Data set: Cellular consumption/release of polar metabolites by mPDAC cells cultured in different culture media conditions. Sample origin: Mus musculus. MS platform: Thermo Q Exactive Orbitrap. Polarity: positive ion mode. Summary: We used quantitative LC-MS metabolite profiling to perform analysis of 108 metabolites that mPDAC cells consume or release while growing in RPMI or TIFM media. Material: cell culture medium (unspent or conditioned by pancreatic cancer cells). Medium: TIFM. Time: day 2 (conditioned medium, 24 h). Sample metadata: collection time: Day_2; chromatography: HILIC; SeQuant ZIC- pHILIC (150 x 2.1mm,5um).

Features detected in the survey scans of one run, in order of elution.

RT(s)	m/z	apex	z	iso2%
706	183.975	1.1e5	-	-
706	340.885	5.6e4	-	-
706	175.145	4.9e4	-	-
707	130.050	7.2e5	-	-
707	142.949	2.5e5	-	-
707	140.038	8.4e4	-	-
707	599.141	5.8e4	-	-
707	404.866	5.3e4	-	-
707	398.070	4.7e4	-	-
707	266.110	4.4e4	-	-
708	291.131	9.5e4	-	-
708	114.071	5.2e4	-	-
709	122.082	4.1e4	-	-
711	114.062	5.2e4	-	-
712	301.164	2.6e5	-	-
712	331.155	6.9e4	-	-
713	638.042	4.3e4	-	-
713	217.119	4.0e4	-	-
714	115.070	2.8e5	-	-
714	608.239	1.1e5	-	-
714	140.038	6.7e4	-	-
714	451.074	5.9e4	-	-
714	122.027	4.1e4	-	-
715	471.061	8.9e4	-	-
715	115.064	8.8e4	-	-
715	318.125	6.6e4	-	-
715	339.056	5.0e4	-	-
717	138.059	2.1e5	-	-
717	120.066	1.9e5	-	-
717	199.033	1.5e5	-	-
717	127.039	1.2e5	-	-
717	212.106	1.0e5	-	-
717	262.051	9.7e4	-	-
717	543.051	8.7e4	-	-
717	159.510	6.5e4	-	-
718	283.020	9.3e5	1	-
718	449.078	6.5e5	1	-
718	261.038	4.6e5	1	-
718	211.178	3.9e5	-	-
718	243.027	2.1e5	-	-
718	177.051	1.6e5	-	-
718	315.159	1.0e5	-	-
718	521.068	1.0e5	-	-
718	687.126	8.7e4	-	-
718	212.105	8.6e4	-	-
718	213.095	7.8e4	-	-
718	284.054	4.9e4	-	-
718	266.043	4.2e4	-	-
718	166.087	4.2e4	-	-
719	225.017	3.1e5	1	-
719	305.002	1.4e5	-	-
719	388.159	1.2e5	-	-
719	207.006	1.1e5	-	-
719	298.053	1.1e5	-	-
719	212.085	9.5e4	-	-
719	709.108	5.5e4	-	-
719	187.001	5.3e4	-	-
719	129.076	5.3e4	-	-
719	638.052	5.1e4	-	-
719	339.015	4.5e4	-	-
719	434.240	4.5e4	-	-
719	424.961	3.9e4	-	-
720	402.979	1.0e5	-	-
720	360.997	9.8e4	-	-
720	114.063	5.6e4	-	-
720	204.028	4.7e4	-	-
720	553.847	3.9e4	-	-
721	157.081	2.0e5	-	-
721	370.075	1.0e5	-	-
721	84.045	4.7e4	-	-
723	300.180	2.1e5	-	-
723	227.140	4.4e4	-	-
724	216.688	2.4e5	-	-
724	287.137	1.9e5	-	-
724	189.149	5.2e4	-	-
725	136.049	6.8e4	-	-
725	157.074	4.3e4	-	-
726	162.097	8.5e5	-	-
726	137.083	6.5e4	-	-
726	92.071	4.5e4	-	-
726	680.480	4.1e4	-	-
726	107.100	4.0e4	-	-
728	265.199	3.9e4	-	-
729	81.045	6.5e5	-	-
729	138.059	1.8e5	-	-
729	380.895	4.4e4	-	-
730	315.199	2.8e5	-	-
730	476.190	2.2e5	1	-
730	276.156	7.1e4	-	-
730	402.877	4.8e4	-	-
730	155.118	3.9e4	-	-
731	251.097	7.0e4	-	-
732	105.043	8.4e5	-	-
732	114.070	4.1e4	-	-
734	424.012	5.6e4	-	-
734	340.885	4.5e4	-	-
734	322.911	4.3e4	-	-
735	114.071	5.2e4	-	-
735	242.908	4.5e4	-	-
736	300.133	2.4e5	-	-
736	220.926	9.2e4	-	-
736	140.144	5.0e4	-	-
736	360.325	4.4e4	-	-
737	164.931	1.6e5	-	-
737	318.143	9.2e4	-	-
737	261.953	4.5e4	-	-
738	262.140	6.5e4	-	-
741	290.099	6.0e4	-	-
743	164.129	8.0e5	1	-
743	342.203	7.8e4	-	-
743	100.087	4.3e4	-	-
743	131.054	4.2e4	-	-
743	484.118	4.1e4	-	-
743	182.082	4.1e4	-	-
745	405.201	5.0e4	-	-
745	79.990	4.8e4	-	-
745	275.104	4.4e4	-	-
745	168.947	4.1e4	-	-
746	633.227	9.8e5	1	11
746	635.143	3.8e5	1	12
746	287.137	3.5e5	-	-
746	317.118	2.5e5	-	-
746	372.191	1.7e5	-	-
746	657.125	1.1e5	-	-
746	308.082	6.1e4	-	-
746	250.192	4.5e4	-	-
747	234.078	8.7e5	1	-
747	307.084	7.5e5	2	-
747	377.147	6.3e5	-	-
747	308.092	1.5e5	-	-
747	315.159	1.2e5	-	-
747	655.210	9.7e4	-	-
747	110.072	4.0e4	-	-
748	632.224	1.3e5	-	-
748	250.052	6.8e4	-	-
748	376.143	5.4e4	-	-
748	679.105	4.3e4	-	-
748	638.018	4.2e4	-	-
749	424.005	6.0e4	-	-
749	335.159	5.4e4	-	-
749	275.278	4.1e4	-	-
751	269.127	4.9e4	-	-
751	375.939	4.2e4	-	-
752	272.118	1.7e5	-	-
752	249.156	1.5e5	-	-
752	302.148	9.2e4	-	-
752	181.140	4.5e4	-	-
753	261.122	4.8e5	1	-
753	128.954	2.7e5	-	-
753	212.082	3.9e4	-	-
754	316.189	5.7e4	-	-
755	105.043	7.9e5	-	-
755	180.087	6.2e4	-	-
755	400.888	6.0e4	-	-
758	136.043	1.2e5	-	-
758	147.081	4.8e4	-	-
760	164.921	1.4e5	-	-
760	180.045	7.4e4	-	-
761	262.889	1.4e5	-	-
761	262.051	3.9e4	-	-
763	189.160	2.5e5	1	-
763	142.939	1.9e5	-	-
763	257.933	8.0e4	-	-
764	183.966	1.6e5	-	-
764	137.984	7.0e4	-	-
764	252.978	5.6e4	-	-
765	198.191	5.1e5	-	-
765	398.957	5.0e4	-	-
765	454.915	4.3e4	-	-
766	334.966	1.4e5	-	-
766	193.035	1.0e5	-	-
766	215.006	7.3e4	-	-
766	216.082	5.8e4	-	-
766	375.980	4.5e4	-	-
767	212.106	1.3e5	-	-
767	212.085	1.2e5	-	-
767	212.105	9.0e4	-	-
767	129.019	6.6e4	-	-
767	356.948	6.5e4	-	-
767	236.074	4.6e4	-	-
767	199.170	4.3e4	-	-
769	221.037	3.4e5	-	-
769	407.044	1.5e5	-	-
769	278.013	7.0e4	-	-
769	234.186	6.6e4	-	-
769	424.013	6.3e4	-	-
769	353.998	6.3e4	-	-
769	274.042	3.9e4	-	-
769	344.208	3.9e4	-	-
770	297.058	5.3e5	1	-
770	230.991	2.9e5	-	-
770	236.056	1.4e5	-	-
770	214.100	1.3e5	-	-
770	195.088	9.7e4	-	-
770	407.032	9.0e4	-	-
770	212.128	7.9e4	-	-
770	429.014	6.5e4	-	-
770	275.104	6.5e4	-	-
770	319.040	4.6e4	-	-
770	212.109	4.3e4	-	-
